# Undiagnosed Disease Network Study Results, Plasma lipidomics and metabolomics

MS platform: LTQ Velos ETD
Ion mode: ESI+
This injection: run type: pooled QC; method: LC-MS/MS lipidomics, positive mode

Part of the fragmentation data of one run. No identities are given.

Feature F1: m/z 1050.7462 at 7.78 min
(504.2968, 161)
(511.3361, 165)
(522.2997, 989)
(528.5053, 38)
(529.3326, 1000)
(536.3107, 67)
(543.3089, 67)
(625.3712, 238)
(632.4053, 236)

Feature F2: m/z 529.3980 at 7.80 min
(104.1069, 411)
(105.1103, 86)
(184.0736, 1000)
(185.0771, 232)
(512.3928, 115)

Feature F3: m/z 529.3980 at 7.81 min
(183.9775, 275)
(185.0013, 55)
(511.3459, 292)
(512.3084, 1000)

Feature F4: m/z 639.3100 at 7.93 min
(393.0871, 38)
(394.0900, 73)
(395.0917, 60)
(526.1840, 130)
(527.1867, 269)
(582.2462, 212)
(583.2490, 1000)
(639.3121, 164)

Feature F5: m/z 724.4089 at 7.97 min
(340.4182, 55)
(442.2957, 49)
(541.5044, 54)
(545.5055, 107)
(617.5506, 51)
(629.5771, 78)
(637.1379, 345)
(638.2462, 1000)
(639.1772, 61)
(663.5367, 216)
(665.3003, 94)
(667.0832, 95)
(675.7937, 93)
(692.8083, 64)
(705.4015, 59)
(706.4882, 165)
(707.5117, 119)
(708.6771, 52)

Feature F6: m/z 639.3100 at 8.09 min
(393.0870, 44)
(394.0900, 75)
(395.0915, 69)
(526.1849, 113)
(527.1866, 270)
(582.2463, 217)
(583.2491, 1000)
(639.3126, 164)

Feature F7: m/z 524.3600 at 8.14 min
(184.0208, 162)
(184.9797, 68)
(185.9480, 42)
(463.1701, 80)
(469.0855, 69)
(504.2579, 34)
(505.3344, 108)
(506.2993, 1000)

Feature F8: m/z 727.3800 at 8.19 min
(369.1833, 65)
(557.2006, 34)
(613.2687, 368)
(669.3315, 1000)
(727.3860, 380)

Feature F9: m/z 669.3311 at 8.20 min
(181.0265, 206)
(189.0316, 35)
(227.0475, 35)
(245.0944, 79)
(283.1098, 113)
(313.1205, 309)
(339.1732, 30)
(369.1831, 1000)
(383.1986, 36)
(501.1450, 41)
(557.2077, 507)
(613.2698, 843)
(669.3325, 373)

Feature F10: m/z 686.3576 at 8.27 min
(92.9755, 218)
(104.1068, 384)
(114.8832, 197)
(120.1533, 199)
(184.0741, 510)
(220.0292, 196)
(236.2865, 219)
(253.1735, 229)
(255.2301, 280)
(274.9822, 215)
(308.1299, 192)
(386.2093, 1000)
(388.3146, 209)
(401.2078, 765)
(405.8623, 206)
(465.5377, 207)
(572.0618, 202)
(648.6838, 206)

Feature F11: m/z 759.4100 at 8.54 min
(241.0625, 58)
(245.0939, 102)
(371.1972, 60)
(401.2090, 1000)
(701.3583, 423)

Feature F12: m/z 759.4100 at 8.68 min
(184.0724, 49)
(241.0634, 61)
(245.0941, 95)
(283.2636, 174)
(284.2666, 69)
(371.1987, 60)
(401.2089, 1000)
(701.3583, 457)
